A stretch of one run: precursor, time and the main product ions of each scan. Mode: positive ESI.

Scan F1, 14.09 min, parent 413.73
m/z,int
76.70,4
101.30,4
146.85,4
173.54,5
173.55,7
174.27,4
308.60,17
333.41,4
413.70,5
413.73,100

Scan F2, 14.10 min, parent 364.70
m/z,int
71.16,26
85.19,17
89.15,100
107.18,5
130.22,11
133.22,32
151.25,96
152.25,5
347.66,45
348.66,11

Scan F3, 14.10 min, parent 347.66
m/z,int
71.16,28
85.19,16
89.15,100
90.15,4
107.18,4
130.22,5
133.22,20
151.25,48
152.25,3

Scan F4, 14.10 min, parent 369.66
m/z,int
85.16,3
86.15,9
103.19,4
309.63,2
310.62,3
324.65,2
369.66,100
369.71,3
369.75,2
369.79,13

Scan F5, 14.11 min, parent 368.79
m/z,int
85.16,11
86.15,45
89.15,3
101.16,4
103.19,20
173.54,9
309.63,11
310.62,10
324.65,5
368.79,100

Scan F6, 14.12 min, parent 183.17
m/z,int
59.99,21
73.01,7
114.08,35
119.09,42
132.10,11
142.12,100
155.14,39
173.54,16
183.17,10
183.19,8

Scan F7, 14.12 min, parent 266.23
m/z,int
63.04,19
83.17,5
87.27,5
91.07,8
100.21,18
130.12,33
173.54,14
210.39,9
225.42,100
266.42,5

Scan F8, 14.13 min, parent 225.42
m/z,int
100.21,13
114.08,13
117.09,26
118.10,46
140.13,44
141.14,100
155.14,14
162.13,24
185.17,49
225.42,65

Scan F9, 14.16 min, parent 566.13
m/z,int
173.54,13
281.57,31
282.56,100
283.56,19
299.60,35
309.63,33
310.62,91
311.62,19
327.66,30
566.13,68

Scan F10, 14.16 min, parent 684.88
m/z,int
173.55,22
225.27,29
239.33,35
341.36,22
355.42,62
359.38,92
360.39,36
429.51,100
430.52,37
684.88,24

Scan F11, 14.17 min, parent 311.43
m/z,int
135.18,49
158.31,6
161.26,100
162.26,6
173.54,10
177.23,9
270.55,60
311.47,73
311.53,8
311.55,6

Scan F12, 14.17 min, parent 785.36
m/z,int
173.54,100
202.50,11
206.59,9
268.96,9
309.58,64
310.59,14
350.47,12
481.09,9
568.83,9
747.39,9

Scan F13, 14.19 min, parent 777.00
m/z,int
114.19,18
223.28,23
225.27,19
285.29,36
299.36,69
355.42,100
356.42,27
359.38,46
371.47,51
429.51,24

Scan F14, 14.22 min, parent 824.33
m/z,int
146.85,15
146.87,11
173.55,22
199.63,15
332.32,14
373.91,15
600.86,22
712.09,19
713.09,28
824.33,100

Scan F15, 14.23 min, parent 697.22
m/z,int
87.53,5
89.15,9
160.14,5
173.54,55
288.96,5
309.59,100
310.59,27
311.60,11
400.18,5
697.34,8

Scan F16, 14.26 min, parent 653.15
m/z,int
89.15,4
133.22,8
173.54,13
173.55,17
248.29,4
309.59,100
310.59,19
562.09,5
636.11,5
653.15,7

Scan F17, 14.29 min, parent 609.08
m/z,int
133.22,4
173.54,14
173.55,15
308.60,5
309.59,100
310.59,21
310.62,6
564.11,15
592.03,5
609.08,8

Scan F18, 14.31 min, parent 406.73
m/z,int
89.15,9
103.77,5
133.22,6
173.54,15
173.55,22
195.32,7
214.28,6
360.68,45
361.69,6
406.73,100

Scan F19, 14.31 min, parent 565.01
m/z,int
173.54,11
281.57,35
282.56,100
299.60,36
309.59,54
309.63,34
310.59,10
310.62,94
327.63,7
327.66,38

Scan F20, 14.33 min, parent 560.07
m/z,int
133.22,2
145.14,1
173.54,11
269.51,5
355.64,2
383.34,1
399.67,2
519.78,4
525.90,2
560.07,100

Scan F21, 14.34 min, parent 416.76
m/z,int
107.16,13
133.20,14
147.23,17
210.39,100
219.39,19
287.49,86
304.53,81
305.53,13
360.65,35
416.76,13

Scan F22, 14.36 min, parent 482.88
m/z,int
89.15,100
90.15,13
130.22,8
133.22,58
134.22,15
173.54,51
177.29,17
283.46,74
284.46,61
285.46,9

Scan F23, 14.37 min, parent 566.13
m/z,int
281.57,31
282.56,100
283.56,20
299.60,36
300.61,9
309.63,34
310.62,92
311.62,24
327.66,32
566.13,59

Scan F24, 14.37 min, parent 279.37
m/z,int
167.26,1
173.54,2
201.25,16
219.27,39
220.28,1
279.37,100
279.49,3

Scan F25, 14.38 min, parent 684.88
m/z,int
114.19,29
167.22,22
225.27,23
239.33,35
355.42,50
359.38,92
360.39,30
429.51,100
430.51,37
684.88,25

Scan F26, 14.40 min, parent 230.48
m/z,int
58.12,55
63.29,6
78.02,5
169.04,5
173.54,16
201.46,6
206.75,6
210.97,6
230.37,6
230.48,100

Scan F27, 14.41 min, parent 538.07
m/z,int
281.57,31
282.56,100
283.56,22
299.60,32
300.61,8
538.07,33

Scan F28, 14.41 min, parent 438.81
m/z,int
89.15,56
133.22,44
151.25,5
177.29,8
195.32,5
239.39,100
240.39,9
421.77,6

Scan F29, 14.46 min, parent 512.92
m/z,int
89.15,87
130.22,9
133.22,81
173.54,21
177.29,17
283.46,8
327.53,100
328.53,24
495.88,8
512.92,14

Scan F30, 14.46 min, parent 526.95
m/z,int
89.15,100
90.15,15
133.22,71
134.22,17
173.55,22
177.29,15
327.53,69
328.53,62
329.53,10
371.60,11

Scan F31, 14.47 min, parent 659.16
m/z,int
89.15,97
130.22,10
133.22,100
173.54,51
177.29,35
221.36,7
413.11,7
459.74,62
460.74,18
659.16,47

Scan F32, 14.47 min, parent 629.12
m/z,int
89.15,94
133.22,90
173.54,33
177.29,34
404.53,14
415.67,100
416.67,19
516.76,22
629.00,94
629.12,40

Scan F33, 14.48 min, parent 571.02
m/z,int
87.13,7
89.15,100
130.21,8
133.22,83
134.22,7
173.54,22
177.29,24
371.60,90
372.60,17
571.02,26

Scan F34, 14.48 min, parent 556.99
m/z,int
89.15,100
133.22,97
134.22,7
173.54,10
177.29,24
221.36,7
327.53,10
371.60,99
372.60,29
556.99,28

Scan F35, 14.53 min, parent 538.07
m/z,int
173.54,4
281.57,29
282.56,100
283.56,23
299.60,32
300.61,8
538.07,29

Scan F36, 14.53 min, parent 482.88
m/z,int
89.15,76
133.22,53
173.54,7
177.29,20
195.32,5
239.39,4
283.46,100
284.46,15
465.84,6
482.88,6

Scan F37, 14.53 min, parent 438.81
m/z,int
89.15,49
133.22,41
151.25,4
177.29,7
195.32,4
239.39,100
240.39,7
421.77,6

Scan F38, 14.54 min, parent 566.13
m/z,int
281.57,40
282.56,100
283.56,21
299.60,41
309.63,35
310.62,97
311.62,22
327.66,32
328.67,8
566.13,79

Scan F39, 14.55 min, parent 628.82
m/z,int
114.19,23
223.28,44
285.29,29
299.36,30
355.42,100
356.42,28
359.38,21
371.47,70
372.47,23
629.00,14

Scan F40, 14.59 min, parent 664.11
m/z,int
383.52,12
439.64,42
440.64,10
495.76,100
496.76,30
551.88,53
552.88,15
607.99,43
609.00,22
664.11,40

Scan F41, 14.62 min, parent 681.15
m/z,int
173.54,19
439.64,28
495.76,100
496.76,27
551.88,58
552.88,27
607.99,53
609.00,29
664.11,74
665.12,50

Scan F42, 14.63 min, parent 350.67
m/z,int
70.46,6
76.97,8
89.15,79
119.73,6
133.22,7
151.25,100
152.25,9
152.95,7
173.54,82
190.66,6

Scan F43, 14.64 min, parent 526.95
m/z,int
89.15,100
90.15,12
130.21,13
133.22,90
134.22,12
173.54,46
177.29,30
327.53,78
328.53,70
329.53,14

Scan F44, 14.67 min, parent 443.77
m/z,int
85.11,5
122.99,4
172.68,5
173.53,5
173.55,19
253.64,5
274.59,4
384.56,5
443.74,6
443.77,100

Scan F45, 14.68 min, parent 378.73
m/z,int
89.15,44
133.22,28
151.25,6
173.54,5
173.55,6
177.29,4
185.96,3
195.32,100
196.32,9
363.67,9

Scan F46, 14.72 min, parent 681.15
m/z,int
439.64,38
440.64,11
495.76,100
496.76,36
551.88,61
552.88,24
607.99,54
609.00,28
664.11,83
665.12,52

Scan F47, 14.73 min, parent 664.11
m/z,int
383.52,17
439.64,49
440.64,15
495.76,100
496.76,34
551.87,57
552.88,23
607.99,63
609.00,33
664.11,48

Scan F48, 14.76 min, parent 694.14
m/z,int
117.21,8
173.54,24
175.31,5
311.60,5
439.64,23
495.76,69
551.88,54
607.99,53
664.11,100
694.14,34

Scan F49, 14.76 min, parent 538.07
m/z,int
281.57,33
282.56,100
283.56,22
299.60,31
300.61,8
538.07,31

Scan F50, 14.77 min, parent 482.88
m/z,int
89.15,71
133.22,49
173.54,8
177.29,16
195.32,5
239.39,4
283.46,100
284.46,16
465.84,5
482.88,5

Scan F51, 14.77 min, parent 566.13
m/z,int
281.57,36
282.56,100
283.56,17
299.60,35
309.63,33
310.62,97
311.62,25
327.66,36
328.67,10
566.13,76

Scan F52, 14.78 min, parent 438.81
m/z,int
89.15,46
130.22,4
133.22,39
151.25,4
173.54,4
177.29,7
195.32,5
239.39,100
240.39,8
421.77,6

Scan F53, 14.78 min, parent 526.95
m/z,int
89.15,88
133.22,80
134.22,7
173.54,9
177.29,20
283.46,7
327.53,100
328.53,22
509.91,5
526.95,16

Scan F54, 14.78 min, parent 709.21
m/z,int
173.54,12
439.64,30
495.76,100
496.76,38
551.88,57
552.88,26
608.00,52
609.00,30
664.12,84
665.12,53

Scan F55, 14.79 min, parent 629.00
m/z,int
89.15,7
133.22,5
136.17,4
173.54,3
404.52,16
405.53,3
415.67,5
516.76,24
517.77,9
629.00,100

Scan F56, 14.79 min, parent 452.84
m/z,int
89.15,52
133.22,43
151.25,4
177.29,7
195.32,3
239.39,100
240.39,8
435.80,5

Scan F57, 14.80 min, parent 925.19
m/z,int
173.54,22
173.55,100
285.29,19
299.36,24
300.36,16
355.42,29
356.42,28
357.42,15
359.38,17
361.38,17

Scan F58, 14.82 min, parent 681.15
m/z,int
439.64,32
440.64,9
495.76,100
496.76,35
551.88,80
552.88,32
607.99,71
609.00,36
664.11,84
665.12,51

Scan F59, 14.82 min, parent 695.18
m/z,int
173.54,27
439.64,36
495.76,100
496.76,40
551.87,63
552.88,32
607.99,61
609.00,36
664.11,98
665.12,63

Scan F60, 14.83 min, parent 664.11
m/z,int
439.64,23
440.64,41
495.76,43
496.76,100
497.77,17
551.88,15
552.88,66
553.88,14
609.00,80
610.00,20

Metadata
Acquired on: Orbitrap ID-X
Run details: run type: pooled QC; method: Orbitrap ID-X, positive mode, MS2
Project: DOM Interlab-LCMS 2021 - lab13
